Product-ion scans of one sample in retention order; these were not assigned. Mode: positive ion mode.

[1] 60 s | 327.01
(98.9850,1.00)
(174.9929,0.50)
(251.0010,0.22)
(327.0075,0.03)

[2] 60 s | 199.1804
(74.0975,1.00)
(199.1815,0.91)
(100.0765,0.35)
(111.1176,0.15)
(69.0710,0.11)
(182.1547,0.05)
(83.0864,0.04)

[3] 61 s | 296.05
(184.0200,1.00)
(250.9888,0.58)
(240.0824,0.46)
(269.0358,0.33)
(88.0764,0.15)
(59.0504,0.05)
(101.0603,0.04)

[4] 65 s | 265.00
(241.9881,1.00)
(223.9775,0.57)
(256.0038,0.32)

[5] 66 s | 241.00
(213.9933,1.00)
(232.0039,0.69)
(223.9776,0.58)
(209.0610,0.15)
(214.0139,0.03)
(195.1231,0.03)

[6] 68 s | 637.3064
(637.3069,1.00)
(581.2444,0.81)
(525.1819,0.35)
(393.0872,0.17)
(337.0244,0.16)
(582.2479,0.12)
(469.1193,0.08)
(57.0710,0.04)
(526.1852,0.04)
(147.1172,0.03)
(239.0474,0.03)

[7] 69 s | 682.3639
(682.3660,1.00)
(637.3074,0.27)
(581.2449,0.22)
(664.4597,0.15)
(311.2958,0.14)
(665.4628,0.08)
(496.2718,0.07)
(525.1802,0.07)
(608.3961,0.07)
(552.3354,0.06)
(638.3099,0.05)
(398.3640,0.03)
(582.2505,0.03)
(495.2685,0.03)
(497.2747,0.03)
(393.0894,0.03)
(609.4009,0.03)
(553.3417,0.02)
(337.0254,0.02)
(409.4081,0.01)
(551.3355,0.01)
(57.0710,0.01)

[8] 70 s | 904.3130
(637.3071,1.00)
(581.2445,0.64)
(250.9885,0.43)
(887.2886,0.36)
(525.1819,0.19)
(638.3109,0.18)
(860.2776,0.16)
(582.2478,0.10)
(888.2914,0.06)
(393.0872,0.05)
(654.3331,0.05)
(268.0153,0.04)

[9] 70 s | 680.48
(663.4549,1.00)
(607.3925,0.37)
(551.3297,0.32)
(495.2669,0.27)
(664.4582,0.24)
(639.3135,0.09)
(608.3955,0.08)
(638.3110,0.06)
(552.3324,0.06)
(496.2708,0.04)
(583.2512,0.03)
(439.2059,0.03)
(582.2480,0.03)

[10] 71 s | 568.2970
(99.0448,1.00)
(568.2985,0.29)
(368.3533,0.07)
(347.1713,0.04)

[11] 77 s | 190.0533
(142.0504,1.00)
(128.0348,0.52)
(84.0453,0.31)
(61.0118,0.29)
(110.0244,0.18)
(82.0297,0.11)
(190.0538,0.10)
(114.0556,0.03)
(143.0548,0.03)

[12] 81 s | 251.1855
(59.0503,1.00)
(117.0918,0.31)
(241.9884,0.16)
(223.9776,0.10)
(57.0347,0.07)
(251.1851,0.06)
(175.1338,0.04)
(101.0606,0.03)

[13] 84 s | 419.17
(119.0498,1.00)
(283.1186,0.40)
(265.1080,0.24)
(401.1611,0.09)
(129.0552,0.07)
(147.0657,0.05)
(120.0531,0.04)
(137.0602,0.04)
(111.0448,0.04)
(69.0346,0.04)
(383.1502,0.04)

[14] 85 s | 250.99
(250.9888,1.00)
(59.0503,0.94)
(241.9883,0.69)
(117.0917,0.36)
(223.9777,0.33)
(57.0347,0.06)
(175.1339,0.05)
(98.9850,0.04)
(99.0813,0.03)

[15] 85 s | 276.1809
(258.1708,1.00)
(102.0558,0.94)
(134.0818,0.70)
(156.0662,0.38)
(116.0713,0.35)
(142.0505,0.33)
(276.1794,0.31)
(157.0502,0.30)
(240.1602,0.27)
(97.0293,0.22)
(71.0866,0.19)
(85.1022,0.18)
(97.1021,0.18)
(124.0399,0.18)
(57.0710,0.17)
(125.0967,0.17)
(226.1446,0.15)
(83.0865,0.15)
(74.0611,0.15)
(244.1549,0.15)
(59.0503,0.15)
(198.0595,0.13)

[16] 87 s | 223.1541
(89.0607,1.00)
(59.0503,0.16)
(147.1022,0.12)
(103.0763,0.07)
(149.0241,0.05)
(87.0451,0.04)
(223.1540,0.04)

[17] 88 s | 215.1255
(215.1266,1.00)
(183.0595,0.61)
(184.0617,0.04)
(155.0639,0.03)
(83.0502,0.03)
(198.1497,0.03)
(102.0558,0.03)
(74.0968,0.03)
(97.0657,0.02)
(109.1021,0.02)
(83.0865,0.02)
(95.0866,0.02)
(69.0709,0.02)
(196.1329,0.02)

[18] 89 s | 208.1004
(148.0797,1.00)
(208.1005,0.61)
(147.0480,0.42)
(100.0766,0.15)
(89.0607,0.10)
(59.0503,0.07)
(133.0866,0.07)
(160.0974,0.05)
(73.0659,0.04)
(149.0830,0.04)
(61.0117,0.03)

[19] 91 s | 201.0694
(169.0437,1.00)
(201.0701,0.14)
(141.0485,0.06)
(170.0476,0.05)

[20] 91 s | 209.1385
(89.0607,1.00)
(133.0866,0.60)
(59.0503,0.17)
(103.0762,0.09)
(151.0971,0.07)
(209.1379,0.06)
(148.0794,0.05)
(87.0450,0.04)
(107.0711,0.04)

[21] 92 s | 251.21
(241.9884,1.00)
(223.9777,0.74)
(251.2127,0.28)
(59.0503,0.08)
(151.1235,0.07)

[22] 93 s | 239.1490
(89.0607,1.00)
(133.0866,0.56)
(239.1490,0.24)
(177.1131,0.06)
(195.1235,0.06)
(151.0972,0.05)
(163.0760,0.04)
(59.0503,0.03)
(95.0864,0.03)

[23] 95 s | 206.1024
(102.0558,1.00)
(206.1032,0.83)
(162.0768,0.64)
(116.0714,0.56)
(88.0403,0.17)
(146.0819,0.16)
(174.0769,0.14)
(188.0926,0.13)
(126.0556,0.09)
(149.0240,0.09)
(84.0454,0.07)
(85.0294,0.05)
(128.0712,0.05)
(101.0606,0.04)
(82.0660,0.04)
(188.1290,0.04)
(86.0610,0.04)
(94.0296,0.03)
(163.0800,0.03)
(59.0503,0.03)

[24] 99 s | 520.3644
(520.3665,1.00)
(467.3179,0.94)
(503.3391,0.86)
(485.3284,0.47)
(449.3067,0.38)
(191.1436,0.21)
(305.2129,0.16)
(504.3439,0.14)
(468.3215,0.14)
(231.1391,0.13)
(203.1434,0.13)
(425.2689,0.10)
(247.1698,0.09)
(219.1755,0.09)
(439.3234,0.08)
(419.2949,0.08)
(486.3327,0.07)
(437.3052,0.07)
(187.1483,0.07)
(159.1182,0.06)
(184.0747,0.06)
(450.3132,0.06)

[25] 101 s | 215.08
(183.0595,1.00)
(74.0976,0.08)
(167.0824,0.08)
(198.1495,0.08)
(142.0502,0.05)
(184.0622,0.05)
(61.0118,0.04)
(156.0668,0.03)
(83.0504,0.03)
(155.0652,0.03)
(196.1351,0.03)
(95.0868,0.03)

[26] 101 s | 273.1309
(273.1316,1.00)
(241.0650,0.20)
(159.0806,0.02)
(142.0505,0.02)
(242.0669,0.02)
(223.0546,0.02)
(232.9808,0.01)
(195.1395,0.01)
(86.0975,0.01)
(241.0893,0.01)
(255.1588,0.01)
(257.0592,0.01)
(109.1017,0.01)

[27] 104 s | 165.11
(148.0763,1.00)
(89.0607,0.08)
(104.0537,0.04)
(59.0503,0.04)
(142.0354,0.03)

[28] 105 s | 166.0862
(148.0763,1.00)
(166.0870,0.40)
(149.0799,0.06)

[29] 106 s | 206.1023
(102.0558,1.00)
(206.1031,0.84)
(162.0767,0.68)
(116.0713,0.55)
(88.0403,0.19)
(146.0817,0.17)
(188.0923,0.12)
(174.0769,0.12)
(126.0556,0.08)
(84.0455,0.07)
(86.0611,0.05)
(128.0712,0.04)
(82.0661,0.04)
(149.0239,0.04)
(144.0664,0.03)

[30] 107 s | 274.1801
(274.1805,1.00)
(174.1138,0.03)
(241.0645,0.02)
(242.0670,0.01)

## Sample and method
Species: Avena barbata
MS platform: Q Exactive
Preparation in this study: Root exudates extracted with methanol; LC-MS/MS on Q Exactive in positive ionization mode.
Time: 6 weeks
Material: root exudate
Setting: hydroponic culture
Extract: methanol
Method: positive mode, MS/MS, Q Exactive
Dataset: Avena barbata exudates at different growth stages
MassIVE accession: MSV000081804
